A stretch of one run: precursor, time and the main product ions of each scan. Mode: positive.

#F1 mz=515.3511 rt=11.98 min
133.086 | 13%
176.065 | 13%
184.062 | 15%
213.039 | 12%
256.265 | 18%
257.266 | 12%
258.913 | 11%
270.265 | 13%
283.298 | 11%
290.015 | 11%
339.023 | 11%
343.146 | 11%
384.803 | 13%
408.784 | 14%
469.310 | 12%
470.314 | 16%
471.323 | 12%
515.354 | 100%

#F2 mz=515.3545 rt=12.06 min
90.974 | 14%
102.088 | 17%
181.946 | 20%
252.875 | 11%
259.221 | 13%
272.992 | 11%
283.263 | 13%
293.169 | 12%
323.124 | 11%
336.799 | 11%
337.809 | 17%
411.276 | 13%
413.351 | 12%
450.423 | 15%
513.341 | 20%
513.400 | 14%
513.445 | 11%
515.353 | 100%

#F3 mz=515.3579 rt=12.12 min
107.967 | 11%
148.938 | 13%
169.855 | 11%
211.013 | 9%
244.852 | 13%
256.277 | 13%
257.264 | 13%
318.791 | 10%
327.129 | 10%
342.775 | 10%
358.215 | 13%
397.808 | 10%
409.799 | 11%
453.234 | 10%
469.316 | 10%
470.329 | 10%
471.364 | 11%
515.356 | 100%

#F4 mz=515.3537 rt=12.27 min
154.103 | 12%
158.968 | 12%
283.258 | 28%
284.263 | 22%
287.163 | 14%
330.282 | 12%
335.964 | 10%
363.801 | 12%
382.290 | 13%
387.895 | 13%
396.988 | 14%
408.786 | 11%
444.227 | 13%
453.793 | 12%
474.277 | 12%
490.579 | 10%
512.503 | 11%
515.358 | 100%

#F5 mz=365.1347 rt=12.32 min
90.979 | 56%
161.019 | 36%
202.994 | 53%
242.152 | 38%
244.173 | 44%
250.167 | 27%
260.163 | 29%
275.127 | 50%
281.154 | 46%
305.137 | 24%
318.216 | 43%
324.322 | 100%
324.364 | 40%
327.185 | 22%
347.227 | 25%
353.183 | 25%
363.159 | 35%

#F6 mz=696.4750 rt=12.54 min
90.976 | 10%
120.966 | 10%
175.128 | 11%
203.124 | 15%
282.322 | 11%
314.264 | 12%
342.189 | 14%
444.251 | 17%
470.918 | 10%
549.448 | 9%
560.503 | 100%
560.569 | 12%
561.504 | 44%
562.511 | 10%
563.515 | 9%
639.491 | 10%
663.573 | 9%
693.455 | 15%

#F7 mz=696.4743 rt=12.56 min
200.123 | 15%
258.159 | 13%
343.201 | 8%
364.016 | 10%
396.385 | 8%
433.325 | 9%
460.852 | 10%
478.301 | 9%
479.258 | 11%
483.065 | 9%
535.176 | 10%
560.504 | 100%
560.946 | 11%
561.497 | 32%
615.028 | 9%
670.420 | 10%
693.465 | 12%
694.632 | 13%

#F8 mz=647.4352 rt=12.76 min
115.029 | 13%
133.107 | 16%
134.071 | 15%
135.114 | 10%
143.018 | 12%
252.270 | 13%
264.267 | 100%
282.273 | 12%
300.292 | 11%
368.375 | 9%
443.950 | 13%
449.441 | 10%
493.440 | 10%
539.420 | 12%
632.629 | 9%
643.515 | 11%
645.443 | 10%
647.435 | 53%

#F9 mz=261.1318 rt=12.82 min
107.061 | 9%
115.896 | 8%
133.054 | 9%
144.087 | 7%
146.059 | 16%
147.041 | 8%
147.075 | 10%
159.065 | 9%
167.081 | 10%
174.135 | 9%
175.063 | 100%
176.076 | 10%
187.055 | 11%
188.081 | 8%
189.077 | 9%
190.081 | 9%
206.104 | 7%
261.129 | 14%

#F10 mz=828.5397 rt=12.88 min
124.093 | 11%
128.145 | 9%
144.051 | 11%
154.841 | 12%
162.100 | 9%
163.101 | 9%
165.113 | 20%
166.097 | 100%
166.152 | 10%
167.110 | 11%
168.111 | 11%
246.914 | 10%
399.203 | 10%
447.289 | 9%
551.335 | 8%
591.485 | 8%
686.446 | 8%
722.118 | 8%

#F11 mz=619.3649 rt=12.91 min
169.027 | 12%
206.107 | 15%
221.134 | 12%
245.010 | 12%
245.047 | 11%
245.944 | 12%
292.928 | 17%
299.156 | 12%
333.128 | 12%
351.963 | 13%
363.164 | 11%
455.985 | 11%
537.378 | 11%
558.004 | 12%
561.433 | 12%
573.367 | 15%
616.572 | 26%
619.367 | 100%

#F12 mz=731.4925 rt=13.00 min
102.064 | 7%
131.034 | 7%
179.067 | 7%
184.072 | 11%
198.073 | 7%
417.422 | 7%
537.371 | 7%
538.579 | 7%
551.321 | 11%
672.990 | 7%
674.363 | 7%
684.461 | 7%
685.433 | 9%
686.437 | 100%
686.897 | 7%
687.446 | 88%
688.442 | 34%
727.969 | 7%

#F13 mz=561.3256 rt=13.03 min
89.012 | 9%
140.061 | 8%
162.914 | 9%
183.068 | 9%
202.068 | 9%
280.261 | 8%
282.277 | 15%
310.306 | 8%
393.205 | 9%
457.274 | 8%
503.228 | 9%
513.438 | 9%
515.324 | 10%
516.327 | 12%
554.982 | 8%
559.382 | 23%
559.515 | 38%
561.322 | 100%

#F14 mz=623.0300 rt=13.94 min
88.114 | 13%
270.978 | 13%
319.784 | 13%
324.956 | 12%
330.950 | 14%
351.962 | 16%
393.965 | 34%
413.981 | 20%
415.972 | 22%
416.992 | 13%
438.758 | 13%
455.989 | 16%
477.989 | 34%
540.008 | 84%
540.993 | 24%
558.019 | 33%
602.032 | 16%
623.029 | 100%

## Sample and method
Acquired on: maXis
Run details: run type: blank
Data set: CF Strains ASM Media
Accession: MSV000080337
